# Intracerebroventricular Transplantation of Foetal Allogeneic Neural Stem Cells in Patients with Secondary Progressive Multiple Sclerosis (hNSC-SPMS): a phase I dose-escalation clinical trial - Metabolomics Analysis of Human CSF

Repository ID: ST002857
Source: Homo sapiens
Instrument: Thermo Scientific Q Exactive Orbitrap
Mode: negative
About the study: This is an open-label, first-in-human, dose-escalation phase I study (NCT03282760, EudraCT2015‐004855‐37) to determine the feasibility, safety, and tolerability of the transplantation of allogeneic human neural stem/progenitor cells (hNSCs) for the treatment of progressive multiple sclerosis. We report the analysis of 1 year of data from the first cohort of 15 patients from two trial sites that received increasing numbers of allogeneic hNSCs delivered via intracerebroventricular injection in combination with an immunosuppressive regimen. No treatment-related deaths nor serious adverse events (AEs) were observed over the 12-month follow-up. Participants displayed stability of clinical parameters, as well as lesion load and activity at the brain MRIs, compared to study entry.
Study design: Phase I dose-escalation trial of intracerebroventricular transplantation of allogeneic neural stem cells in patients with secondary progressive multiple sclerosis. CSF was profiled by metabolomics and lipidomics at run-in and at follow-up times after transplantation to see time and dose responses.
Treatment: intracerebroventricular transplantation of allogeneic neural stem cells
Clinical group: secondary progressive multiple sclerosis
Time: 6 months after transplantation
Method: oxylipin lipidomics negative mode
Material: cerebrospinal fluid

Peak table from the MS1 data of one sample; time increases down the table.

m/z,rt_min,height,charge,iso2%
493.070,2.43,2.0e4,-,-
300.026,2.43,1.3e5,-,-
301.023,2.43,8.4e4,-,-
353.014,2.43,3.0e4,-,-
405.119,2.43,2.2e4,-,-
148.949,2.43,2.0e4,-,-
223.375,2.44,5.2e4,-,-
367.014,2.44,2.3e4,-,-
218.982,2.45,2.2e5,-,-
270.079,2.45,1.7e5,1,-
185.118,2.45,1.1e5,-,-
327.974,2.45,2.8e4,-,-
227.129,2.46,4.8e4,-,-
289.166,2.46,2.0e4,-,-
270.216,2.47,2.2e4,-,-
223.094,2.47,2.0e4,-,-
381.203,2.47,1.5e5,1,-
201.113,2.47,1.2e5,1,-
322.051,2.47,2.0e4,-,-
301.006,2.48,1.5e5,-,-
152.034,2.48,7.4e4,-,-
302.005,2.48,3.4e4,-,-
285.090,2.48,3.4e4,-,-
282.995,2.48,2.7e4,-,-
303.003,2.48,2.2e4,-,-
182.118,2.49,2.0e4,-,-
303.989,2.50,1.3e5,1,-
159.102,2.50,9.1e4,-,-
296.148,2.50,4.6e4,-,-
253.955,2.50,3.5e4,-,-
375.025,2.50,2.4e4,-,-
250.143,2.51,2.1e4,-,-
104.927,2.51,2.0e4,-,-
224.032,2.51,8.1e4,-,-
401.088,2.52,2.3e4,-,-
353.014,2.52,2.1e4,-,-
367.014,2.52,2.0e4,-,-
300.026,2.53,9.9e4,-,-
257.176,2.53,3.4e4,-,-
229.054,2.53,1.0e5,-,-
301.023,2.53,7.2e4,-,-
187.133,2.53,6.0e4,-,-
166.086,2.53,3.2e4,-,-
118.926,2.55,6.4e4,-,-
239.445,2.55,2.0e4,-,-
235.926,2.57,6.5e4,-,-
397.206,2.57,6.2e4,-,-
239.903,2.57,3.1e4,-,-
127.039,2.57,2.7e4,-,-
180.923,2.57,2.7e4,-,-
239.129,2.57,2.1e4,-,-
409.224,2.57,2.1e4,-,-
170.832,2.57,2.2e4,-,-
417.213,2.58,3.8e4,-,-
237.044,2.58,3.1e4,-,-
366.192,2.58,2.2e4,-,-
573.109,2.59,3.4e4,-,-
339.920,2.59,2.9e4,-,-
171.019,2.61,3.3e4,-,-
251.176,2.61,2.1e4,-,-
487.255,2.61,5.0e4,1,-
152.034,2.62,8.2e4,-,-
118.926,2.62,5.9e4,-,-
127.039,2.63,2.5e4,-,-
367.159,2.63,9.8e4,-,-
152.978,2.63,4.7e4,-,-
168.999,2.65,1.1e5,-,-
271.155,2.65,5.4e4,-,-
289.041,2.65,3.1e4,-,-
385.962,2.65,2.5e4,-,-
213.025,2.65,2.1e4,-,-
287.045,2.65,3.0e5,-,-
242.038,2.65,2.2e5,1,-
211.046,2.65,2.0e5,-,-
243.036,2.65,1.7e5,-,-
151.987,2.65,6.1e4,-,-
118.926,2.65,5.5e4,-,-
152.967,2.65,3.8e4,-,-
277.016,2.65,3.7e4,-,-
288.043,2.65,3.7e4,-,-
343.962,2.65,3.3e4,-,-
152.985,2.65,3.2e4,-,-
411.239,2.65,2.5e4,-,-
340.964,2.65,2.3e4,-,-
485.978,2.65,2.1e4,-,-
371.190,2.66,1.5e5,1,-
230.956,2.67,2.0e4,-,-
285.171,2.67,2.0e4,-,-
249.978,2.67,1.8e5,-,-
238.077,2.67,3.6e4,-,-
197.020,2.67,1.9e4,-,-
296.187,2.69,2.2e4,-,-
206.972,2.69,3.2e4,-,-
355.177,2.69,2.3e4,-,-
243.070,2.70,1.1e5,-,-
223.375,2.70,2.2e4,-,-
239.090,2.70,2.0e4,-,-
241.144,2.71,5.6e4,-,-
295.155,2.71,2.3e4,-,-
339.182,2.72,2.1e4,-,-
369.174,2.74,2.7e4,-,-
304.914,2.76,3.2e4,-,-
245.083,2.76,3.8e4,-,-
215.129,2.77,1.2e5,1,-
162.893,2.77,9.6e4,-,-
431.229,2.77,9.2e4,1,-
127.039,2.78,2.7e4,-,-
381.203,2.78,2.2e4,-,-
118.926,2.78,6.1e4,-,-
572.112,2.79,3.0e4,-,-
255.197,2.80,3.5e4,-,-
271.228,2.80,2.9e4,-,-
310.164,2.80,2.0e5,1,-
264.158,2.80,7.6e4,-,-
300.135,2.80,5.3e4,-,-
225.149,2.80,3.8e4,-,-
223.375,2.80,2.4e4,-,-
354.191,2.80,2.2e4,-,-
237.044,2.81,3.6e4,-,-
196.134,2.81,2.1e4,-,-
326.129,2.81,2.0e4,-,-
221.983,2.82,2.0e4,-,-
190.011,2.82,1.9e4,-,-
226.987,2.82,7.8e4,-,-
201.149,2.82,3.7e4,-,-
127.039,2.82,2.3e4,-,-
166.050,2.84,5.2e4,-,-
353.014,2.84,4.6e4,-,-
300.026,2.85,1.5e5,-,-
225.007,2.85,1.1e5,-,-
301.023,2.85,1.0e5,-,-
118.926,2.85,6.2e4,-,-
367.014,2.85,4.5e4,-,-
345.032,2.85,4.3e4,-,-
355.011,2.85,2.0e4,-,-
255.160,2.86,2.4e4,-,-
224.032,2.89,7.6e4,-,-
251.096,2.89,4.0e4,-,-
528.264,2.90,2.2e4,-,-
369.174,2.90,6.2e4,-,-
116.920,2.90,4.6e4,-,-
203.962,2.90,2.0e4,-,-
205.988,2.90,2.0e4,-,-
127.039,2.92,2.7e4,-,-
118.926,2.93,5.2e4,-,-
179.071,2.93,3.9e4,-,-
304.040,2.97,3.7e4,-,-
269.140,2.97,2.2e4,-,-
173.118,2.98,1.1e5,1,-
199.133,2.98,8.8e4,1,-
273.171,2.99,5.9e4,-,-
118.926,2.99,5.1e4,-,-
254.176,2.99,2.4e4,-,-
127.039,3.00,2.3e4,-,-
165.091,3.01,2.2e4,-,-
304.965,3.01,2.0e4,-,-
221.082,3.02,1.8e5,1,-
377.004,3.02,2.2e4,-,-
302.005,3.03,8.0e4,-,-
282.995,3.03,6.0e4,-,-
303.003,3.03,5.8e4,-,-
347.012,3.03,5.5e4,-,-
289.070,3.03,3.9e4,-,-
299.187,3.03,3.1e4,-,-
613.360,3.03,2.7e4,-,-
118.926,3.04,5.3e4,-,-
281.137,3.04,3.8e4,-,-
215.053,3.04,3.2e4,-,-
211.134,3.05,2.9e4,-,-
409.235,3.05,2.0e4,-,-
624.339,3.06,4.9e4,-,-
317.197,3.07,3.2e4,-,-
211.036,3.08,1.9e4,-,-
375.025,3.08,2.0e5,1,-
357.014,3.08,9.3e4,1,18
229.144,3.09,1.2e5,1,-
439.153,3.09,3.7e4,-,-
315.058,3.10,2.1e5,-,-
351.035,3.10,9.3e4,1,51
403.946,3.10,8.6e4,1,33
291.016,3.10,7.2e4,-,-
300.043,3.10,4.7e4,-,-
158.892,3.10,4.1e4,-,-
316.057,3.10,4.0e4,-,-
343.067,3.10,3.6e4,-,-
317.054,3.10,3.3e4,-,-
289.043,3.10,2.9e4,-,-
385.021,3.10,2.3e4,-,-
365.035,3.10,2.2e4,-,-
158.036,3.11,2.1e5,-,-
185.096,3.11,1.7e5,1,-
511.291,3.11,1.3e5,1,-
287.046,3.11,1.0e5,-,-
359.045,3.11,1.0e5,1,-
365.062,3.11,8.3e4,1,-
229.087,3.11,6.4e4,-,-
377.019,3.11,5.8e4,-,-
341.101,3.11,4.5e4,-,-
413.975,3.11,4.0e4,-,-
378.015,3.11,3.9e4,-,-
